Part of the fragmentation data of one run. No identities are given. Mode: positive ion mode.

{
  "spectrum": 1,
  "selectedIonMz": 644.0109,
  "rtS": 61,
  "peak_mz": [125.9894, 223.9343, 261.1448, 269.9329, 303.8575, 331.9503, 372.0374, 393.9640, 412.9782, 414.0117, 538.0687, 575.7355, 582.0323, 597.9627, 602.0257, 603.0382, 617.9833, 619.9590, 623.0333, 623.9998, 639.9800, 640.9706],
  "int": [24, 20, 19, 28, 17, 31, 16, 17, 21, 16, 19, 29, 19, 25, 100, 25, 27, 20, 16, 25, 18, 45]
}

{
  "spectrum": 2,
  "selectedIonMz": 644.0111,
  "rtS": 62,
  "peak_mz": [243.9521, 265.9515, 271.9346, 290.9860, 386.8957, 412.9717, 415.0172, 432.4399, 434.0107, 477.8100, 491.1953, 496.0193, 518.0106, 576.0253, 601.8461, 602.0129, 602.0412, 603.0542, 619.9554, 638.0240, 639.9528, 639.9873],
  "int": [22, 21, 18, 20, 16, 26, 24, 21, 16, 22, 18, 23, 36, 24, 21, 100, 86, 21, 48, 19, 27, 24]
}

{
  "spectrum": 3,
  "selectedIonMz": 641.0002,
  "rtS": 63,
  "peak_mz": [314.7345, 317.0934, 430.1033, 468.9479, 520.5042, 540.0123, 602.0150, 602.9990, 603.0326, 624.8041, 630.9949, 637.9816],
  "int": [18, 13, 10, 12, 14, 7, 100, 13, 16, 9, 12, 16]
}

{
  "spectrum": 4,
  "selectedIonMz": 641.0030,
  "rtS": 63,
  "peak_mz": [248.9760, 359.0631, 393.9608, 400.7856, 451.0741, 459.9691, 508.1003, 528.5496, 539.9916, 550.2456, 556.6771, 564.5212, 581.9854, 590.9165, 602.0223, 603.0402, 604.0306, 617.9406, 641.0013],
  "int": [6, 7, 7, 9, 7, 6, 5, 7, 6, 6, 6, 8, 6, 6, 100, 13, 7, 7, 29]
}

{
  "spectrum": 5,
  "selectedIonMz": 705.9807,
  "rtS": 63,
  "peak_mz": [321.0207, 359.2419, 414.8734, 435.7441, 449.8814, 457.9969, 478.8686, 491.9287, 518.0016, 529.9620, 540.0095, 546.9107, 579.9489, 582.0313, 602.0306, 640.9960, 644.0248, 645.0084, 657.9614, 685.9844, 691.0172, 705.9880],
  "int": [10, 9, 14, 8, 9, 8, 9, 9, 13, 11, 9, 7, 10, 22, 31, 7, 51, 13, 13, 13, 8, 100]
}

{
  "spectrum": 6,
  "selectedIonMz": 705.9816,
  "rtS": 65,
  "peak_mz": [362.9715, 386.8597, 409.9790, 438.9173, 456.7842, 491.9348, 513.9445, 515.6519, 540.0152, 549.2753, 561.9902, 582.0089, 602.0274, 603.0417, 603.1785, 637.9520, 644.0089, 644.2691, 644.9985, 659.9642, 685.9794, 705.9745],
  "int": [20, 17, 11, 10, 10, 15, 10, 12, 29, 11, 11, 17, 83, 33, 9, 16, 89, 15, 53, 11, 38, 100]
}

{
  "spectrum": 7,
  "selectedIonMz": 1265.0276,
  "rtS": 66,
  "peak_mz": [365.1326, 408.7966, 498.7165, 521.7311, 602.4694, 605.4174, 614.6437, 627.7103, 638.8863, 643.8901, 643.9238, 644.0018, 645.0135, 645.8469, 649.8472, 722.9827, 908.5446, 935.6037, 961.4440, 1000.6712, 1070.4889, 1198.2197],
  "int": [8, 9, 8, 8, 11, 12, 7, 9, 6, 5, 13, 100, 51, 9, 4, 10, 11, 7, 6, 14, 5, 9]
}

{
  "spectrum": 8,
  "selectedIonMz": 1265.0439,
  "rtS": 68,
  "peak_mz": [221.0788, 336.8088, 460.8554, 570.7794, 598.6434, 625.5261, 643.9120, 644.0060, 644.3979, 644.9686, 645.0181, 646.0330, 646.7133, 829.5247, 870.6771, 989.5946, 1072.5210, 1162.6993],
  "int": [10, 7, 13, 8, 9, 8, 7, 100, 3, 7, 15, 6, 4, 7, 5, 5, 4, 4]
}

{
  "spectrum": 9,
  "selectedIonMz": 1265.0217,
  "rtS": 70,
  "peak_mz": [497.1823, 509.7855, 643.1570, 643.8782, 644.0139, 645.0184, 647.0080, 648.3380, 739.1958, 804.5709, 889.8640, 891.2772, 986.2128, 1065.0510, 1081.5790, 1163.0861, 1213.6759, 1248.3647, 1250.7355],
  "int": [5, 9, 7, 15, 100, 14, 10, 7, 4, 6, 6, 8, 7, 8, 10, 5, 5, 5, 5]
}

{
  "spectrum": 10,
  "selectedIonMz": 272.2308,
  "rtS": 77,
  "peak_mz": [100.1092, 102.1184, 166.1527, 170.0414, 209.1637, 210.1703, 227.1755, 228.0520, 228.1781],
  "int": [37, 12, 10, 11, 50, 10, 100, 5, 14]
}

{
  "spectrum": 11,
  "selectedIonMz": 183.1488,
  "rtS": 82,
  "peak_mz": [97.9688, 102.9476, 108.0107, 113.9604, 114.9643, 116.9701, 119.1483, 123.0425, 124.0714, 128.9431, 131.9718, 135.0426, 136.9473, 139.0890, 141.0230, 141.9560, 154.9846, 161.9079, 165.0579, 177.0194],
  "int": [100, 15, 21, 29, 6, 8, 4, 18, 8, 17, 13, 17, 9, 11, 14, 10, 8, 10, 9, 5]
}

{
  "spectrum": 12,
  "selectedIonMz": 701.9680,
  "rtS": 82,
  "peak_mz": [246.9799, 356.9840, 375.1001, 395.2401, 405.0013, 435.9801, 506.7733, 507.5229, 511.0920, 513.9469, 517.9838, 533.7834, 567.1647, 580.4818, 600.0168, 602.0273, 639.9779, 644.0200, 657.9355, 665.9823, 677.9793, 679.9805],
  "int": [10, 12, 8, 12, 8, 8, 12, 7, 9, 10, 13, 5, 15, 10, 8, 25, 5, 100, 15, 6, 15, 9]
}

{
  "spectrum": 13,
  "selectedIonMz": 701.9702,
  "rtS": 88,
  "peak_mz": [194.0721, 303.8375, 344.9392, 346.8347, 493.9323, 522.9916, 525.1189, 538.0054, 555.9446, 556.8823, 580.0325, 602.0175, 622.0358, 627.0187, 640.9454, 641.0131, 643.9546, 644.0054, 645.0001, 657.9865, 665.9816, 698.0135],
  "int": [10, 8, 15, 14, 13, 7, 9, 8, 11, 11, 8, 35, 10, 12, 14, 8, 6, 100, 13, 6, 6, 11]
}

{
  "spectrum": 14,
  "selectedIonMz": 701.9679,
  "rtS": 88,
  "peak_mz": [235.0560, 303.0908, 330.9361, 448.7819, 455.7888, 473.9240, 476.7592, 486.1045, 509.1725, 520.0134, 537.9902, 555.9595, 582.0234, 602.0436, 617.9957, 619.9586, 644.0198, 644.1972, 644.9899, 659.9968, 685.9845, 688.8588],
  "int": [12, 19, 10, 8, 15, 5, 11, 10, 10, 12, 9, 8, 8, 14, 16, 16, 100, 12, 6, 12, 10, 11]
}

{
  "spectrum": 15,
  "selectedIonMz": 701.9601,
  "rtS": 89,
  "peak_mz": [206.8824, 243.0786, 286.9150, 287.9994, 410.7067, 492.8165, 519.6902, 526.1764, 552.6754, 560.0421, 573.9701, 602.0383, 610.9556, 617.9792, 622.0244, 641.8840, 643.8876, 644.0025, 644.0644, 657.9550, 660.9390, 685.9818],
  "int": [9, 13, 11, 9, 8, 11, 12, 12, 7, 7, 10, 9, 8, 11, 11, 8, 8, 100, 10, 13, 9, 12]
}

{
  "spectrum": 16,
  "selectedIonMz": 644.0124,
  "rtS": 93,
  "peak_mz": [228.9728, 248.9682, 289.0287, 290.0933, 311.9421, 334.9361, 347.9927, 393.9699, 416.9876, 420.8792, 451.0257, 456.9163, 456.9951, 459.9688, 506.0253, 520.0565, 538.0198, 582.0093, 583.0355, 602.0244, 602.9724, 644.0124],
  "int": [11, 6, 12, 17, 10, 6, 9, 8, 9, 10, 7, 6, 8, 6, 8, 7, 7, 11, 9, 46, 6, 100]
}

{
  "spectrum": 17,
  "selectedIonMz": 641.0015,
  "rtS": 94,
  "peak_mz": [320.9828, 360.8154, 398.9740, 409.0847, 413.9777, 434.9034, 475.0579, 478.6834, 518.0040, 519.9843, 522.7695, 538.0182, 540.0003, 543.7676, 582.0477, 586.6023, 602.0246, 602.1960, 603.0271, 603.0718, 617.9934, 641.0049],
  "int": [8, 4, 8, 12, 6, 9, 9, 5, 9, 10, 5, 7, 19, 9, 14, 8, 100, 6, 27, 8, 9, 24]
}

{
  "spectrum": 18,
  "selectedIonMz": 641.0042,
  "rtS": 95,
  "peak_mz": [207.0095, 245.9749, 365.8181, 379.8537, 417.6768, 456.9985, 460.9737, 476.7061, 500.0053, 523.2945, 539.9993, 574.8832, 582.0273, 598.7877, 601.9070, 602.0220, 602.2224, 603.0286, 603.9743, 622.0113, 631.0073, 640.9988],
  "int": [9, 21, 11, 11, 13, 13, 8, 18, 10, 7, 7, 13, 12, 12, 7, 100, 6, 15, 8, 9, 9, 13]
}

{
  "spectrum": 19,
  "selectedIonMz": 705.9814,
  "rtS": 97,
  "peak_mz": [343.1638, 421.8070, 502.7447, 538.0295, 539.9967, 541.8687, 549.7195, 557.0278, 582.0378, 583.0336, 601.9961, 602.0351, 602.9723, 603.0391, 615.9521, 619.9880, 644.0167, 645.0034, 656.0878, 685.9588, 695.6558, 705.9802],
  "int": [13, 19, 10, 16, 11, 11, 21, 11, 10, 14, 17, 35, 16, 18, 11, 10, 78, 21, 12, 13, 13, 100]
}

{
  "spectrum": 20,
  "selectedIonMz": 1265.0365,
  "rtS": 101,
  "peak_mz": [175.0289, 176.0652, 312.0502, 526.7827, 574.5843, 624.6574, 631.5006, 642.5963, 643.9239, 644.0070, 644.1110, 645.0096, 645.9973, 646.0267, 653.9239, 801.8994, 924.4731, 957.5469, 1023.5892, 1071.8073, 1150.6854, 1222.9757],
  "int": [10, 11, 8, 6, 6, 9, 8, 6, 9, 100, 11, 17, 6, 7, 7, 15, 7, 9, 8, 7, 7, 6]
}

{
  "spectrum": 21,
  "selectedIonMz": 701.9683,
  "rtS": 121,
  "peak_mz": [442.8839, 470.7644, 474.9223, 491.8619, 561.9889, 582.0253, 601.9753, 602.0249, 637.9654, 643.9090, 644.0068, 645.0073, 659.9622, 677.9597, 685.9705],
  "int": [7, 5, 5, 7, 4, 5, 7, 13, 8, 3, 100, 11, 7, 10, 15]
}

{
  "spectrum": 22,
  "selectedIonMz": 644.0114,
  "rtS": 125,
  "peak_mz": [191.9679, 224.2166, 290.0160, 298.9511, 312.2436, 373.9597, 414.9629, 455.9979, 458.9805, 482.8382, 498.0010, 501.0060, 520.0183, 540.0222, 560.9399, 562.0045, 582.0226, 600.9685, 602.0228, 603.0123, 639.9844, 644.0164],
  "int": [7, 8, 16, 9, 10, 8, 9, 8, 7, 8, 12, 8, 6, 7, 11, 11, 16, 8, 56, 8, 12, 100]
}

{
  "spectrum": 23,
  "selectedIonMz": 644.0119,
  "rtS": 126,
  "peak_mz": [263.9330, 269.9323, 285.9377, 296.1856, 310.8688, 371.9392, 393.9808, 435.9918, 455.9925, 457.9928, 476.0037, 496.0052, 561.9935, 562.0304, 562.8276, 582.0287, 599.9520, 602.0269, 602.9732, 603.0348, 619.9836, 644.0092],
  "int": [10, 9, 5, 7, 7, 10, 11, 6, 7, 7, 10, 7, 10, 14, 13, 28, 7, 100, 8, 16, 10, 78]
}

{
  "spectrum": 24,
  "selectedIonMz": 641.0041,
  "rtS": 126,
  "peak_mz": [128.9509, 289.9472, 301.0073, 318.9855, 371.9903, 478.2749, 518.8160, 524.8739, 538.0006, 540.0077, 541.9955, 562.0067, 563.0628, 582.0236, 601.9694, 602.0245, 602.1393, 603.0364, 603.1118, 604.0519, 622.9665, 623.0311],
  "int": [6, 5, 6, 9, 7, 6, 9, 8, 7, 16, 6, 7, 6, 9, 8, 100, 6, 22, 6, 8, 7, 6]
}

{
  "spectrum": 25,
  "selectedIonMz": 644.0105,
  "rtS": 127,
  "peak_mz": [149.0550, 186.0122, 208.9683, 352.2346, 371.9610, 456.9955, 458.0137, 458.1852, 483.9362, 518.0040, 520.0092, 542.0151, 542.9827, 563.0020, 581.9989, 585.1381, 602.0057, 603.0082, 603.2112, 618.0112, 637.9799, 638.9717],
  "int": [9, 30, 39, 19, 23, 13, 11, 16, 23, 15, 16, 20, 12, 9, 13, 9, 100, 19, 20, 12, 15, 9]
}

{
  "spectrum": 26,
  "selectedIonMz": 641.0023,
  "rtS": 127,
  "peak_mz": [317.9753, 342.8409, 396.8931, 397.7219, 460.7941, 466.8894, 477.9917, 497.7686, 509.9120, 518.0101, 539.9904, 540.9794, 546.1101, 560.0397, 581.9586, 583.0103, 601.9495, 602.0199, 602.1349, 603.0200, 619.9415, 622.9782],
  "int": [13, 7, 7, 7, 9, 9, 12, 7, 6, 5, 9, 7, 6, 7, 8, 9, 13, 100, 8, 23, 9, 9]
}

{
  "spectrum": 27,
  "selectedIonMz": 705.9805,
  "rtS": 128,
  "peak_mz": [451.9441, 455.9822, 521.9872, 551.9778, 552.8354, 562.0084, 582.0255, 583.7332, 584.0317, 599.9011, 602.0133, 619.9420, 622.0288, 643.9535, 644.0172, 644.0768, 645.0226, 646.1846, 659.9713, 685.9078, 685.9672, 705.9855],
  "int": [9, 9, 10, 7, 13, 11, 10, 7, 11, 7, 37, 9, 15, 17, 100, 9, 44, 11, 10, 10, 9, 99]
}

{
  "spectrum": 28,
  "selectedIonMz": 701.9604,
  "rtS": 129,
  "peak_mz": [134.9608, 139.0050, 226.0339, 344.8855, 355.0334, 394.8447, 410.8743, 416.6963, 538.7167, 552.0563, 571.6584, 571.9598, 579.9011, 598.0046, 602.0104, 622.0098, 642.7728, 644.0062, 645.0475, 698.0062, 698.9855, 699.9396],
  "int": [9, 9, 9, 7, 7, 13, 9, 15, 7, 8, 5, 9, 5, 11, 14, 5, 7, 100, 7, 6, 8, 6]
}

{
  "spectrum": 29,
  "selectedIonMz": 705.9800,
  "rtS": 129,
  "peak_mz": [382.8300, 451.0273, 463.1096, 471.9277, 540.0027, 556.7232, 581.9995, 582.0479, 596.1367, 602.0199, 602.8680, 603.0010, 603.0890, 617.0904, 637.9624, 644.0084, 645.0051, 648.1110, 660.0024, 665.9855, 685.9887, 705.9882],
  "int": [7, 8, 9, 6, 8, 6, 8, 7, 10, 46, 6, 6, 6, 6, 7, 100, 10, 9, 7, 6, 12, 99]
}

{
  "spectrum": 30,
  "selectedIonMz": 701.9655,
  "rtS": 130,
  "peak_mz": [236.8934, 328.8008, 369.8983, 431.9601, 444.7552, 477.9775, 507.2025, 539.9868, 543.8715, 551.7886, 562.0110, 582.0081, 585.8098, 595.0571, 602.0231, 603.0334, 644.0167, 645.0391, 655.9866, 659.9890, 680.0012],
  "int": [12, 7, 8, 10, 6, 10, 4, 8, 5, 6, 5, 6, 6, 8, 45, 9, 100, 6, 6, 7, 7]
}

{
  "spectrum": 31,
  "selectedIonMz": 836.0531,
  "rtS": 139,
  "peak_mz": [143.9873, 152.9905, 215.0278, 216.0285, 217.0233, 217.0501, 219.0444, 230.9311, 255.0228, 471.1336, 591.8891, 600.9095, 639.9757, 644.0111, 677.9865, 680.0054, 692.2990, 695.9611, 706.9911, 713.9788, 720.8547, 758.3123],
  "int": [6, 12, 100, 21, 14, 9, 8, 10, 7, 7, 3, 9, 4, 8, 7, 7, 7, 3, 4, 5, 8, 8]
}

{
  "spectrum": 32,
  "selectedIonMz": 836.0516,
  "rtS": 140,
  "peak_mz": [194.8661, 215.0294, 215.2482, 216.0361, 217.0196, 219.0206, 355.0695, 406.8437, 467.8537, 490.0393, 494.7473, 506.8081, 538.7197, 644.0135, 678.0032, 705.9957, 712.6802, 713.9274, 713.9839, 715.9541, 789.0119, 830.9165],
  "int": [6, 100, 3, 22, 17, 4, 5, 3, 5, 4, 7, 4, 4, 5, 5, 3, 5, 7, 5, 7, 3, 6]
}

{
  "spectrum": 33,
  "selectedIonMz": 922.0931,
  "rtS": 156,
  "peak_mz": [127.0379, 156.9499, 181.1553, 258.9342, 301.0376, 301.0710, 302.0666, 303.0864, 317.9220, 454.0133, 512.9338, 560.0818, 573.8559, 582.7991, 622.0225, 623.0343, 623.4257, 656.8796, 709.7347, 713.9875, 717.8242, 768.6099],
  "int": [16, 8, 9, 9, 13, 100, 9, 12, 10, 6, 9, 10, 8, 9, 8, 13, 6, 12, 12, 8, 6, 8]
}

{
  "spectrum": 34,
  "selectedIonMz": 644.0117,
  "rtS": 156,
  "peak_mz": [200.0536, 206.8918, 291.8731, 355.0623, 362.9381, 393.9866, 459.9812, 476.9885, 517.9998, 520.0018, 522.0060, 540.0271, 555.1313, 562.0352, 582.0264, 590.0712, 599.9770, 602.0272, 603.0350, 619.9707, 637.9695, 644.0186],
  "int": [9, 6, 8, 6, 7, 9, 7, 9, 7, 8, 6, 12, 8, 7, 11, 8, 7, 100, 14, 10, 12, 41]
}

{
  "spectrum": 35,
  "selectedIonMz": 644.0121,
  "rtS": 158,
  "peak_mz": [164.9193, 202.9892, 206.9739, 207.0235, 302.2097, 312.9546, 356.8879, 394.9828, 406.7884, 415.9741, 452.9526, 486.2355, 513.7895, 518.0009, 540.0128, 602.0231, 602.9789, 603.0304, 619.9553, 639.9730, 640.9968, 644.0046],
  "int": [8, 7, 6, 10, 8, 6, 6, 8, 6, 9, 7, 9, 7, 7, 6, 65, 8, 18, 12, 15, 9, 100]
}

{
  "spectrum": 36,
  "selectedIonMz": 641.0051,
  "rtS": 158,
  "peak_mz": [115.9561, 200.8911, 320.9907, 353.7088, 392.9751, 455.9721, 519.9913, 535.2152, 538.0063, 544.0245, 581.9774, 582.0338, 592.0086, 601.9673, 602.0186, 603.0271, 604.0258, 617.9478, 619.9680, 622.0281, 637.9034, 640.9979],
  "int": [10, 6, 7, 6, 6, 6, 6, 7, 8, 6, 6, 9, 8, 12, 100, 12, 7, 11, 14, 6, 7, 16]
}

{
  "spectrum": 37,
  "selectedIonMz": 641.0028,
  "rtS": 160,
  "peak_mz": [234.9046, 268.9841, 290.9718, 369.2737, 373.9603, 413.2758, 433.1598, 456.0057, 506.8055, 518.0087, 524.0688, 524.9506, 556.2758, 582.0300, 600.0142, 601.9262, 602.0244, 603.0341, 606.2864, 619.9625, 638.2789, 640.9950],
  "int": [5, 5, 6, 5, 5, 6, 5, 7, 5, 5, 5, 5, 6, 6, 7, 7, 100, 9, 5, 5, 5, 31]
}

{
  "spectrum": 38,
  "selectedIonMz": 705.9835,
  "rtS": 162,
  "peak_mz": [222.8498, 306.8431, 367.1865, 412.7965, 446.8286, 461.8604, 480.2176, 514.7753, 537.0046, 560.2645, 578.7642, 582.0196, 600.1657, 602.0227, 612.8641, 613.0558, 622.0017, 622.1127, 640.0200, 644.0175, 645.0202, 705.9879],
  "int": [14, 13, 9, 8, 8, 9, 10, 13, 8, 7, 8, 8, 9, 27, 8, 8, 8, 13, 13, 100, 16, 60]
}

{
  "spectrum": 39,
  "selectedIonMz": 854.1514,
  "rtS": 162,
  "peak_mz": [188.9163, 194.8564, 207.0161, 233.0828, 290.8562, 318.7955, 415.9773, 483.0492, 493.9912, 520.1581, 555.8089, 623.0217, 643.9218, 644.0183, 644.9420, 645.0203, 679.9640, 695.9448, 713.9673, 771.9406],
  "int": [19, 13, 14, 21, 15, 14, 7, 6, 7, 9, 11, 15, 11, 100, 13, 17, 13, 5, 7, 11]
}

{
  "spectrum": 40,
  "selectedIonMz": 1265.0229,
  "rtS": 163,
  "peak_mz": [224.0556, 251.1380, 468.3100, 550.7208, 602.9110, 611.7872, 618.8330, 622.0439, 644.0176, 644.1161, 645.0161, 720.2747, 788.1930, 791.3682, 858.6409, 870.8087, 888.8264, 927.5155, 998.0383, 1060.5814, 1125.5151, 1177.6840],
  "int": [7, 9, 4, 6, 12, 6, 7, 6, 100, 5, 29, 4, 7, 9, 6, 5, 7, 4, 4, 6, 6, 6]
}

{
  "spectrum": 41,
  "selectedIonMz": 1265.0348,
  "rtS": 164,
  "peak_mz": [313.8437, 524.6794, 528.6621, 543.7705, 575.3610, 582.8508, 643.9376, 644.0121, 644.7880, 645.0231, 646.2297, 666.8384, 802.6353, 905.0106, 907.2016, 942.0255, 994.1084, 1029.7896, 1082.9709, 1103.8323, 1129.4016, 1262.3658],
  "int": [9, 5, 7, 5, 9, 5, 10, 100, 5, 20, 3, 4, 10, 6, 8, 7, 6, 8, 7, 10, 7, 11]
}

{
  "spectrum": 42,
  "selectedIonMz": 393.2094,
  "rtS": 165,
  "peak_mz": [100.9706, 149.0206, 166.8240, 194.0765, 248.1672, 279.1301, 280.0313, 287.9470, 288.8813, 318.9985, 339.0764, 372.9485, 393.2113],
  "int": [12, 11, 6, 16, 10, 14, 13, 6, 10, 14, 10, 10, 100]
}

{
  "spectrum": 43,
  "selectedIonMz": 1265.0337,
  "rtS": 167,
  "peak_mz": [107.0255, 210.0451, 481.7284, 559.7634, 618.5112, 621.8309, 644.0001, 645.0217, 645.1070, 645.1627, 646.0010, 646.8353, 714.6528, 811.6464, 813.3986, 914.0242, 1023.5316, 1030.5228, 1055.8479, 1059.5951, 1102.4148, 1128.4326],
  "int": [11, 8, 8, 8, 9, 6, 100, 12, 7, 13, 7, 4, 7, 7, 7, 5, 7, 5, 7, 16, 5, 4]
}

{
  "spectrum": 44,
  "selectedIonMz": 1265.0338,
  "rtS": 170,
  "peak_mz": [173.0793, 394.9606, 435.1758, 563.8272, 569.6785, 595.3699, 600.7571, 602.8373, 644.0074, 645.0167, 694.5813, 828.5867, 917.5361, 936.1367, 948.9587, 955.4540, 965.7891, 972.6388, 981.0573, 1129.3605],
  "int": [9, 7, 9, 6, 7, 10, 4, 5, 100, 15, 5, 4, 7, 6, 8, 9, 3, 6, 7, 6]
}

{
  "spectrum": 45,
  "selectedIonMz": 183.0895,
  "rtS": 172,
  "peak_mz": [98.9731, 99.0478, 113.9630, 115.0520, 123.0811, 141.9515, 142.0663, 143.0648, 155.9787, 168.0694, 183.0912],
  "int": [9, 6, 7, 33, 7, 11, 19, 8, 5, 13, 100]
}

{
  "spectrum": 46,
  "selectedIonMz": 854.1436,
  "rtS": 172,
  "peak_mz": [195.9933, 212.8667, 234.0900, 341.0036, 441.4313, 534.9556, 542.0939, 544.9863, 553.7936, 553.8804, 566.7335, 583.0991, 595.6637, 608.7034, 644.0176, 645.0021, 692.6241, 697.0558, 749.6792, 805.8647, 814.1041, 830.8303],
  "int": [12, 7, 6, 11, 8, 9, 10, 9, 7, 8, 13, 7, 7, 9, 100, 10, 7, 7, 6, 7, 7, 6]
}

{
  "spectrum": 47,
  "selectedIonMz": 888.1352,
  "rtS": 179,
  "peak_mz": [246.1254, 266.0083, 266.8352, 267.1094, 319.0854, 363.0357, 399.0540, 406.9233, 439.2355, 449.0273, 450.0079, 516.8138, 595.0146, 639.6921, 642.6358, 644.0095, 645.0255, 645.1686, 678.2050, 705.9557, 759.2872, 797.3896],
  "int": [5, 11, 6, 87, 5, 6, 7, 7, 5, 6, 6, 5, 5, 5, 6, 100, 13, 6, 6, 5, 5, 5]
}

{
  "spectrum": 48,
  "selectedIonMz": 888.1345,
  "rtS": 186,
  "peak_mz": [199.0703, 236.9204, 254.9146, 267.1082, 268.1195, 337.0555, 391.8073, 423.1190, 452.5413, 494.9815, 510.8102, 531.1262, 558.8733, 589.9542, 638.7939, 644.0055, 645.0277, 645.0963, 757.0291, 761.7819, 770.0327, 860.8655],
  "int": [7, 6, 6, 89, 14, 11, 8, 14, 8, 7, 8, 9, 6, 8, 6, 100, 24, 6, 6, 9, 6, 7]
}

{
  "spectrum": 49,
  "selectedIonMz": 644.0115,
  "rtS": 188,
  "peak_mz": [188.0055, 283.0046, 309.9425, 319.1335, 389.9837, 393.9635, 412.9654, 476.0105, 491.0321, 500.7130, 518.0312, 521.9744, 538.0179, 562.0170, 582.0150, 602.0326, 602.0862, 603.0098, 630.9982, 639.9850, 640.1178, 644.0160],
  "int": [13, 11, 8, 11, 8, 9, 10, 10, 9, 9, 8, 8, 8, 14, 13, 100, 10, 11, 9, 13, 8, 39]
}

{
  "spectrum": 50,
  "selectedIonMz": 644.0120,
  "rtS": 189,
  "peak_mz": [227.9776, 248.9649, 268.9252, 270.9263, 276.9734, 314.8488, 331.9577, 352.9587, 375.9530, 393.9614, 455.9703, 509.0128, 518.0013, 522.0070, 540.0042, 542.0023, 582.0344, 602.0302, 603.0142, 641.0112, 641.9714, 644.0115],
  "int": [10, 6, 8, 8, 8, 11, 8, 7, 6, 7, 6, 10, 14, 6, 16, 6, 23, 100, 20, 10, 9, 58]
}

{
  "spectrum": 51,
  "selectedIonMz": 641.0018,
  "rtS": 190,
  "peak_mz": [269.9292, 270.9801, 319.9825, 393.2242, 393.9873, 436.1182, 443.1645, 518.0170, 518.0474, 520.0049, 521.0239, 538.0143, 539.0146, 540.0083, 542.0251, 553.3970, 569.3259, 599.9698, 602.0312, 603.0351, 604.0370, 631.0169],
  "int": [4, 5, 4, 5, 4, 3, 3, 3, 3, 5, 3, 8, 3, 3, 6, 4, 3, 5, 100, 17, 7, 7]
}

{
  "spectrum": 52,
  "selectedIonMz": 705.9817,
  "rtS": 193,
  "peak_mz": [140.0684, 188.0346, 226.0073, 307.0283, 338.1036, 352.0099, 398.6638, 412.8568, 478.2245, 492.2841, 582.0157, 583.0069, 602.0286, 622.0383, 629.8250, 637.9803, 644.0098, 645.0198, 645.9390, 685.9842, 689.3318, 705.9911],
  "int": [11, 9, 9, 10, 11, 7, 11, 16, 5, 9, 6, 8, 36, 7, 8, 7, 100, 13, 10, 7, 8, 36]
}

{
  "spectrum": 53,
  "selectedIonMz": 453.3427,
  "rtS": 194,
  "peak_mz": [161.9969, 163.1120, 182.1386, 183.1081, 209.1681, 210.1542, 219.0149, 227.0938, 227.1655, 227.1860, 319.1357, 324.2594, 326.2834, 336.2236, 337.2249, 342.2300, 359.2391, 388.1151, 435.3258, 451.2265, 453.3367],
  "int": [13, 18, 21, 14, 53, 34, 10, 16, 10, 18, 5, 11, 18, 17, 10, 15, 9, 5, 22, 9, 100]
}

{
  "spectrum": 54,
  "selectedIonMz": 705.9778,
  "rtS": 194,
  "peak_mz": [333.0220, 398.8221, 428.7753, 535.8423, 543.6863, 559.9262, 562.0146, 575.9476, 576.7941, 582.0270, 583.0242, 584.7251, 601.9384, 602.0449, 602.3630, 603.0576, 622.0452, 639.9654, 644.0176, 645.0093, 685.9816, 705.9815],
  "int": [11, 10, 12, 13, 13, 6, 10, 9, 7, 14, 10, 10, 12, 32, 11, 12, 7, 7, 100, 25, 10, 25]
}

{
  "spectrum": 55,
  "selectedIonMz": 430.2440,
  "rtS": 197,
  "peak_mz": [99.0400, 102.0893, 115.0359, 123.1148, 142.0450, 144.0702, 159.0627, 176.0987, 215.0561, 216.0620, 216.1234, 216.9675, 217.1190, 218.1235, 218.9040, 223.0870, 242.1401, 267.1539, 309.7843, 338.1805, 427.2267, 428.3757],
  "int": [11, 20, 14, 23, 6, 6, 35, 3, 3, 4, 100, 6, 10, 4, 6, 4, 9, 3, 4, 4, 3, 4]
}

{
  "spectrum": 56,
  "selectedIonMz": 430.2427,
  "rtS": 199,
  "peak_mz": [99.0291, 102.0919, 115.0380, 123.1138, 125.1239, 159.0612, 188.9144, 213.0797, 216.0659, 216.1207, 217.1276, 220.8833, 242.1334, 252.9681, 255.1606, 299.1986, 329.1542, 332.0222, 341.2506, 388.1313, 401.2216, 427.2280],
  "int": [4, 12, 15, 16, 7, 19, 7, 6, 8, 100, 20, 4, 10, 7, 6, 6, 4, 5, 6, 6, 6, 5]
}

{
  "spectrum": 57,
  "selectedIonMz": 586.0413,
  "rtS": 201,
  "peak_mz": [98.9780, 230.9271, 240.0726, 287.9432, 350.9993, 393.9683, 397.9689, 411.9886, 413.9863, 422.7941, 476.0134, 479.0037, 496.0183, 499.1852, 515.7927, 519.0325, 521.6752, 541.9516, 544.9763, 558.0165, 559.0236, 586.0424],
  "int": [16, 8, 10, 19, 13, 8, 6, 12, 9, 12, 12, 11, 5, 9, 9, 10, 5, 6, 7, 100, 7, 6]
}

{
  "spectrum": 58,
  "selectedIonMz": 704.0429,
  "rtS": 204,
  "peak_mz": [202.0071, 263.1743, 396.0345, 434.8521, 539.9629, 553.7919, 566.0555, 576.2203, 582.0137, 583.8655, 602.0161, 624.0652, 644.0098, 645.0134, 648.2311, 650.4744, 660.9849, 665.9688, 685.9729, 697.9976, 701.3939, 702.3773],
  "int": [9, 7, 9, 8, 9, 10, 8, 8, 7, 7, 43, 11, 100, 22, 7, 11, 11, 16, 23, 9, 20, 7]
}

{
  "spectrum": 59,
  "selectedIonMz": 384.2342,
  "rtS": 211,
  "peak_mz": [110.0856, 133.0822, 156.1365, 157.1341, 176.0985, 178.1173, 183.1490, 184.1512, 204.1076, 204.7727, 205.1306, 230.0363, 282.9870, 287.1998, 306.1590, 313.2002, 320.1174, 335.1985, 335.7394, 338.3352, 367.2330, 376.2151],
  "int": [6, 5, 58, 5, 5, 19, 73, 18, 7, 4, 100, 5, 4, 5, 5, 4, 5, 4, 4, 4, 4, 5]
}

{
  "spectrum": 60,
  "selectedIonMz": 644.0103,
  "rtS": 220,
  "peak_mz": [120.9738, 222.9026, 316.9399, 316.9801, 318.8003, 366.8546, 371.9763, 375.0529, 469.0026, 537.9884, 548.9986, 551.6318, 552.0938, 558.4878, 597.9554, 602.0227, 603.0427, 620.1057, 637.9743, 638.9985, 639.9689, 644.0104],
  "int": [6, 6, 11, 6, 6, 8, 11, 6, 14, 9, 7, 7, 10, 7, 6, 100, 9, 6, 19, 8, 12, 68]
}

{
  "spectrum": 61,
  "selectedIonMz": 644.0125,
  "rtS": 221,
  "peak_mz": [226.1514, 256.9138, 296.9099, 311.0141, 348.9504, 374.0453, 391.8755, 414.8416, 427.1167, 491.8225, 511.9733, 517.9986, 520.0116, 540.0203, 562.0197, 582.0188, 582.3809, 599.9559, 602.0270, 603.0245, 619.9420, 644.0151],
  "int": [8, 9, 14, 9, 8, 12, 9, 8, 9, 10, 12, 22, 10, 10, 27, 28, 9, 9, 100, 34, 9, 90]
}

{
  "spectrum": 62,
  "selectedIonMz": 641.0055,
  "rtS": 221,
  "peak_mz": [309.9606, 317.0975, 326.8129, 373.9626, 455.9792, 460.9853, 491.8977, 518.0046, 539.9844, 541.9972, 565.2436, 582.0248, 582.0985, 583.0127, 583.0623, 595.0223, 602.0247, 602.1251, 602.9944, 603.0330, 631.5117, 632.7261],
  "int": [5, 8, 4, 5, 7, 5, 6, 11, 4, 4, 5, 5, 5, 4, 8, 7, 100, 4, 9, 16, 8, 5]
}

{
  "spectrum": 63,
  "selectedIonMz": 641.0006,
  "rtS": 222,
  "peak_mz": [280.9709, 290.9760, 320.1035, 329.3474, 379.0822, 434.9268, 442.1223, 455.9711, 459.7281, 470.9484, 538.0098, 539.9907, 542.0226, 544.9766, 575.0715, 581.4570, 582.0253, 602.0250, 603.0391, 605.2556, 619.9769, 641.0055],
  "int": [4, 5, 3, 5, 4, 5, 4, 4, 5, 4, 4, 8, 3, 4, 3, 4, 4, 100, 8, 4, 5, 15]
}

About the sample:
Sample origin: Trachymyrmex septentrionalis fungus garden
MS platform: maXis
Study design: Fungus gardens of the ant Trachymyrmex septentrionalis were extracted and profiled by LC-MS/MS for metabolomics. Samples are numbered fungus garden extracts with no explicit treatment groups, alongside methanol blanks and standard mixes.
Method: C18 UHPLC, maXis Q-TOF ESI
Extract: DCM:MeOH 2:1
Material: fungus garden
Project: 20180213 NSF FGA metadata MassIVE
